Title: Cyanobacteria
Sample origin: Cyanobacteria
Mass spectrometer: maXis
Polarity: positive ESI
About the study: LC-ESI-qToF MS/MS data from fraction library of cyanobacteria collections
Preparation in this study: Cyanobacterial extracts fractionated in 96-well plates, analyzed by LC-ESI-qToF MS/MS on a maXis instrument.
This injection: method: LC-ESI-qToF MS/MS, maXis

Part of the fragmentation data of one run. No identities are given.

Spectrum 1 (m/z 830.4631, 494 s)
  830.4653(100%)
  735.4320(27%)
  717.4087(28%)
  716.4370(29%)
  715.3955(26%)
  708.3600(40%)
  650.3871(43%)
  649.3568(24%)
  648.3592(36%)
  524.2284(30%)

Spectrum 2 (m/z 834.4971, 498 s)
  834.4991(100%)
  832.4787(6%)
  735.4275(2%)
  718.4225(2%)
  717.4171(3%)
  708.3585(2%)
  651.3721(2%)
  650.3774(2%)
  453.2238(2%)
  452.2143(2%)

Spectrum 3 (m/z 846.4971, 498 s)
  846.4971(100%)
  844.4842(6%)
  808.9949(7%)
  807.9960(7%)
  747.4268(5%)
  684.7299(5%)
  495.5753(5%)
  466.2235(6%)
  430.9059(5%)
  366.3010(4%)

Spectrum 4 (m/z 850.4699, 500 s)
  850.4734(100%)
  848.5013(11%)
  847.4968(27%)
  846.5039(19%)
  808.0036(44%)
  774.1693(7%)
  734.3945(10%)
  597.2277(7%)
  226.9508(12%)
  220.9373(7%)

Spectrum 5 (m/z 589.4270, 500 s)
  589.4278(100%)
  529.3586(8%)
  476.8190(7%)
  426.2314(8%)
  375.1032(8%)
  318.9016(9%)
  293.7934(10%)
  274.9434(7%)
  226.9448(8%)
  185.0710(8%)

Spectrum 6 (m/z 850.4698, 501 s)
  850.4713(100%)
  848.5062(21%)
  847.5009(65%)
  846.4981(33%)
  810.0175(6%)
  808.9998(6%)
  807.9993(19%)
  279.1408(4%)
  226.9526(7%)
  158.9632(7%)

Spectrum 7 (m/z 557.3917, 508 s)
  557.3918(100%)
  555.3780(3%)
  536.5262(3%)
  527.3802(7%)
  526.3653(21%)
  525.3672(19%)
  444.3062(4%)
  405.9814(3%)
  220.0896(4%)
  162.0535(3%)

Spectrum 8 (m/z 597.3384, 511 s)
  597.3387(100%)
  563.3345(6%)
  546.0239(8%)
  533.2952(6%)
  509.4646(6%)
  469.1879(6%)
  459.2904(6%)
  452.7747(6%)
  316.1213(7%)
  216.0816(8%)

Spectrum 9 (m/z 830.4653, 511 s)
  830.4634(100%)
  819.0610(34%)
  733.4191(35%)
  722.4216(33%)
  708.3566(37%)
  692.3844(40%)
  584.9471(38%)
  560.8732(34%)
  452.1948(34%)
  226.9487(34%)

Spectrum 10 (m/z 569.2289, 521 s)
  569.2272(100%)
  499.1748(4%)
  458.8591(4%)
  439.3065(4%)
  430.9051(8%)
  362.9257(9%)
  352.7157(4%)
  294.9371(4%)
  226.9480(9%)
  169.1297(4%)

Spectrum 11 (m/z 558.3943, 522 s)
  558.3981(100%)
  556.3290(21%)
  556.2759(24%)
  541.4751(23%)
  526.3677(24%)
  525.3674(96%)
  444.8649(19%)
  288.9225(31%)
  221.0882(20%)
  155.0913(21%)

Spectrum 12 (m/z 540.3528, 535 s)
  540.3541(100%)
  538.3775(14%)
  510.5023(18%)
  507.5117(10%)
  504.8115(10%)
  501.9937(9%)
  388.2767(10%)
  344.2520(9%)
  303.9017(10%)
  298.6747(9%)

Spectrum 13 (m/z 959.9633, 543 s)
  959.9645(100%)
  956.7516(9%)
  838.7667(10%)
  758.3295(10%)
  571.3459(9%)
  497.3402(9%)
  430.9038(11%)
  245.1512(9%)
  242.9250(9%)
  226.9550(33%)

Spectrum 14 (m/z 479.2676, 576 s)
  479.2681(100%)
  477.3276(6%)
  445.7714(6%)
  403.3551(7%)
  355.0110(6%)
  343.2227(6%)
  270.9810(5%)
  225.1105(7%)
  184.8924(5%)
  174.9354(6%)

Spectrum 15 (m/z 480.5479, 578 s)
  480.5508(100%)
  477.9366(8%)
  477.3058(8%)
  464.3971(8%)
  452.1985(6%)
  439.1255(11%)
  402.2605(10%)
  381.3056(6%)
  367.1471(6%)
  293.0637(6%)

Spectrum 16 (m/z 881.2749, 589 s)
  816.7782(11%)
  476.0936(12%)
  475.1052(13%)
  474.1052(15%)
  473.0994(51%)
  472.1086(39%)
  471.1024(100%)
  226.9527(32%)
  172.1147(37%)
  116.0590(12%)

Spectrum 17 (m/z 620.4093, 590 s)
  620.4103(100%)
  618.4431(10%)
  610.4262(8%)
  609.9340(8%)
  589.4177(5%)
  444.8600(5%)
  410.0825(5%)
  385.2747(5%)
  226.9546(6%)
  133.0890(5%)

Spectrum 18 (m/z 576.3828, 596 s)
  576.3815(100%)
  573.4073(11%)
  565.3968(8%)
  385.3764(8%)
  315.1701(9%)
  268.9471(10%)
  254.1388(8%)
  253.2860(8%)
  188.1079(7%)
  158.9672(7%)

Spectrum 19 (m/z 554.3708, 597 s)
  554.3710(100%)
  552.6186(8%)
  552.3912(8%)
  545.5357(9%)
  529.0004(7%)
  335.1696(8%)
  232.1284(7%)
  226.9573(9%)
  210.1298(9%)
  184.8898(7%)

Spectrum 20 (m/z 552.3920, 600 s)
  543.8729(89%)
  543.3813(100%)
  528.9882(91%)
  528.0456(98%)
  510.4760(84%)
  451.7505(89%)
  292.2332(86%)
  232.8477(84%)
  232.1284(93%)
  210.1125(96%)

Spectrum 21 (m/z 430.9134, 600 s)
  429.3200(11%)
  428.4142(6%)
  414.7591(8%)
  361.9941(8%)
  320.8639(7%)
  314.8415(7%)
  227.9535(7%)
  226.9513(100%)
  158.9626(14%)
  107.9683(8%)

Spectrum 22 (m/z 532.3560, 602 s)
  532.3580(100%)
  530.5220(5%)
  530.3909(7%)
  529.8795(5%)
  521.8726(6%)
  521.3701(7%)
  498.9485(3%)
  466.2220(3%)
  465.2135(5%)
  226.9517(5%)

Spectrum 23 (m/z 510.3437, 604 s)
  510.3426(100%)
  508.5808(34%)
  508.5451(28%)
  499.8469(9%)
  413.2602(13%)
  373.2141(10%)
  242.1812(9%)
  226.9435(8%)
  116.0559(8%)
  59.9927(9%)

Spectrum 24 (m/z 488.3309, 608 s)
  488.3313(100%)
  486.3430(6%)
  485.3186(8%)
  477.3409(9%)
  472.1023(7%)
  413.2768(6%)
  354.9061(6%)
  351.1928(7%)
  161.0998(6%)
  148.1245(6%)

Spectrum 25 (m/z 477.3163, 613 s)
  477.3223(100%)
  475.3346(45%)
  475.2778(26%)
  474.0928(37%)
  444.3105(25%)
  413.2572(83%)
  209.1097(26%)
  172.1092(29%)
  153.0631(28%)
  125.0181(28%)

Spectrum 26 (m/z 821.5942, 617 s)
  821.5921(100%)
  491.8477(10%)
  430.9439(8%)
  429.2409(12%)
  413.3176(7%)
  413.2762(17%)
  353.1986(7%)
  351.2525(8%)
  263.1234(7%)
  226.9507(16%)

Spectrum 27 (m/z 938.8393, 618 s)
  781.8256(5%)
  634.8862(7%)
  608.3796(5%)
  468.5400(13%)
  467.5382(48%)
  466.5352(100%)
  442.8603(7%)
  362.9268(6%)
  292.2333(5%)
  226.9501(11%)

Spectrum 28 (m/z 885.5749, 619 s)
  885.5657(6%)
  497.3066(5%)
  496.3006(32%)
  495.5807(5%)
  495.2986(100%)
  494.5630(9%)
  414.2704(16%)
  413.2650(42%)
  410.4698(8%)
  301.1434(5%)

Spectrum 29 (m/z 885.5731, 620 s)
  885.5828(12%)
  497.3033(10%)
  496.3031(49%)
  495.2987(100%)
  494.5752(12%)
  430.9081(9%)
  414.2710(14%)
  413.2629(21%)
  410.4676(9%)
  226.9493(10%)

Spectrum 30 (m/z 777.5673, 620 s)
  777.5662(100%)
  775.8760(7%)
  642.1139(6%)
  506.8352(6%)
  494.5657(6%)
  481.5333(6%)
  472.9113(8%)
  471.2680(6%)
  245.9467(6%)
  226.9478(7%)

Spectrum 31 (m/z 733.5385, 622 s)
  733.5441(100%)
  672.6751(9%)
  651.2299(8%)
  495.2878(8%)
  457.8414(12%)
  430.9099(12%)
  393.3006(9%)
  306.1234(7%)
  261.1480(8%)
  226.9476(13%)

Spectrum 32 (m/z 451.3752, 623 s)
  451.3760(100%)
  449.3341(15%)
  413.2682(20%)
  395.4362(9%)
  389.2467(8%)
  382.3040(7%)
  264.1543(7%)
  216.9208(7%)
  165.9894(8%)
  162.9748(7%)

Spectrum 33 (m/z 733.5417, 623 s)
  733.5395(100%)
  731.9487(6%)
  566.9124(5%)
  532.1012(6%)
  490.2952(5%)
  481.5512(5%)
  430.9166(8%)
  329.2494(5%)
  235.1373(6%)
  226.9496(15%)

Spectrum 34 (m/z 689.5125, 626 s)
  689.5158(100%)
  687.4453(12%)
  686.4436(16%)
  466.5276(6%)
  418.8635(7%)
  286.3094(10%)
  253.2513(6%)
  252.8808(7%)
  226.9528(6%)
  174.9488(6%)

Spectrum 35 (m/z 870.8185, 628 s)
  498.8894(12%)
  480.5559(10%)
  468.5432(8%)
  467.5362(39%)
  466.5347(100%)
  430.9180(8%)
  362.9236(17%)
  252.8745(8%)
  226.9497(14%)
  126.8451(10%)

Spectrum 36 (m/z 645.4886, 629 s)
  645.4907(100%)
  643.2469(9%)
  642.9265(12%)
  642.7549(8%)
  598.7760(8%)
  442.8677(15%)
  375.8980(8%)
  363.2830(9%)
  350.8659(8%)
  242.9284(7%)

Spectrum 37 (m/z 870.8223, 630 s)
  566.8950(6%)
  468.5343(9%)
  467.5382(30%)
  466.5335(100%)
  466.1793(7%)
  430.9127(7%)
  362.9287(10%)
  238.9123(6%)
  226.9526(16%)
  158.9658(10%)

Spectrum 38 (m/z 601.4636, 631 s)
  601.4622(100%)
  599.8645(7%)
  598.3935(7%)
  430.9133(10%)
  294.9459(10%)
  263.1242(15%)
  236.1332(6%)
  226.9515(18%)
  135.0120(9%)
  108.9654(7%)

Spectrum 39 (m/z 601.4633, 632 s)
  601.4654(100%)
  599.6192(12%)
  599.3950(6%)
  598.6156(5%)
  397.1915(6%)
  263.1190(6%)
  226.9497(24%)
  210.1155(7%)
  158.9548(7%)
  130.1640(5%)

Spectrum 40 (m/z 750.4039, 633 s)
  747.8582(10%)
  712.5433(10%)
  712.3822(18%)
  711.9779(10%)
  711.3785(38%)
  710.3799(39%)
  709.3810(100%)
  693.3529(11%)
  489.2029(10%)
  388.8659(12%)

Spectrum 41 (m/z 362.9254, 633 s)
  361.3289(12%)
  361.2413(15%)
  361.1996(12%)
  360.3238(32%)
  320.1828(10%)
  271.8962(11%)
  226.9517(100%)
  158.9642(79%)
  130.1617(10%)
  102.0441(10%)

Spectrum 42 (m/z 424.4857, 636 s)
  424.4865(100%)
  407.2258(26%)
  363.2183(24%)
  354.1641(26%)
  347.1832(25%)
  342.2094(31%)
  340.2131(25%)
  307.6992(29%)
  301.1498(25%)
  146.1015(25%)

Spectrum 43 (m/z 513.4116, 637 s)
  513.4102(100%)
  511.8324(7%)
  511.3175(10%)
  510.3474(14%)
  471.1015(11%)
  306.8967(7%)
  294.9340(7%)
  243.9427(7%)
  240.8975(7%)
  184.8924(7%)

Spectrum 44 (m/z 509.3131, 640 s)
  509.3156(100%)
  492.5557(4%)
  442.2997(11%)
  441.2967(22%)
  439.2966(5%)
  246.8652(4%)
  243.2944(4%)
  226.9522(9%)
  184.8843(5%)
  155.1831(4%)

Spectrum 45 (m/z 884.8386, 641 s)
  582.8644(6%)
  480.5732(15%)
  467.5358(56%)
  466.5345(100%)
  317.8931(6%)
  307.9157(7%)
  226.9509(27%)
  207.8222(6%)
  184.8978(6%)
  158.9657(9%)

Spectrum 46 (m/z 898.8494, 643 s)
  495.7171(9%)
  482.5560(16%)
  482.3197(7%)
  481.5553(43%)
  480.5490(100%)
  441.3028(16%)
  430.9135(8%)
  226.9553(9%)
  218.9185(7%)
  141.0694(9%)

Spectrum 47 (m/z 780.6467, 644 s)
  777.5807(12%)
  443.3003(8%)
  442.3008(35%)
  441.2961(100%)
  430.9131(7%)
  362.3387(7%)
  253.8722(6%)
  228.9552(5%)
  226.9495(20%)
  158.9630(15%)

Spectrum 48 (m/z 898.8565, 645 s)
  895.5754(8%)
  646.7673(9%)
  561.8944(11%)
  482.5522(21%)
  481.5480(19%)
  480.5488(100%)
  441.3085(13%)
  226.9533(18%)
  200.9648(8%)
  147.9550(8%)

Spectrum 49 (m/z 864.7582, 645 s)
  444.3085(5%)
  443.3029(41%)
  442.3002(100%)
  441.2969(82%)
  315.1561(3%)
  226.9518(3%)

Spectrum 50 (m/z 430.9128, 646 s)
  429.3100(7%)
  429.1621(8%)
  428.2853(15%)
  349.2258(7%)
  256.1606(7%)
  228.9491(7%)
  226.9513(100%)
  206.9680(9%)
  184.8896(7%)
  158.9651(22%)

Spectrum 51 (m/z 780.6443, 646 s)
  778.5682(4%)
  777.5471(5%)
  443.3084(7%)
  442.3000(29%)
  441.2960(100%)
  438.5116(5%)
  422.8399(4%)
  362.9319(5%)
  315.1532(5%)
  226.9537(14%)

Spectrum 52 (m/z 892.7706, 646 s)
  760.8420(10%)
  640.2742(11%)
  624.8564(15%)
  474.4769(13%)
  443.3009(13%)
  442.3000(33%)
  441.2968(100%)
  414.7792(14%)
  305.9072(11%)
  226.9471(15%)

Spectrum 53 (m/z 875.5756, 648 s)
  736.8400(7%)
  460.2789(6%)
  459.2670(9%)
  458.2741(38%)
  457.2715(100%)
  453.2943(6%)
  442.2928(6%)
  441.2953(12%)
  320.8630(5%)
  226.9492(12%)

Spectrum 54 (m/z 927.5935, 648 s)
  924.0168(7%)
  923.0120(12%)
  859.6000(6%)
  509.2833(16%)
  508.5815(13%)
  508.5469(9%)
  443.3028(6%)
  442.3012(37%)
  441.2961(100%)
  226.9519(12%)

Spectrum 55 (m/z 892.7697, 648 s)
  477.3364(6%)
  475.4691(9%)
  474.4534(10%)
  447.9171(6%)
  443.3057(10%)
  442.2994(19%)
  441.2971(100%)
  430.9102(7%)
  306.8932(6%)
  226.9492(11%)

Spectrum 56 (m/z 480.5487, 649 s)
  480.5485(20%)
  443.2987(5%)
  442.2992(28%)
  441.2987(100%)

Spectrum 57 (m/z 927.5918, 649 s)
  924.0142(6%)
  923.0219(9%)
  859.6072(8%)
  509.5816(7%)
  509.2891(17%)
  508.5795(7%)
  443.3191(8%)
  442.3002(18%)
  441.2968(100%)
  226.9490(8%)

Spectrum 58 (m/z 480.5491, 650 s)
  480.5482(27%)
  443.3024(3%)
  442.3014(33%)
  441.2969(100%)

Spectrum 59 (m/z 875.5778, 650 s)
  461.2886(7%)
  459.2665(19%)
  458.2749(45%)
  457.2707(100%)
  456.3131(12%)
  455.3125(7%)
  453.2982(8%)
  442.2973(11%)
  441.2990(11%)
  226.9509(15%)

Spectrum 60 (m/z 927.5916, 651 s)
  925.0125(5%)
  924.0244(5%)
  511.2910(5%)
  510.2915(6%)
  509.2876(16%)
  508.5821(10%)
  442.2988(27%)
  441.2970(100%)
  226.9534(8%)
  158.9621(5%)
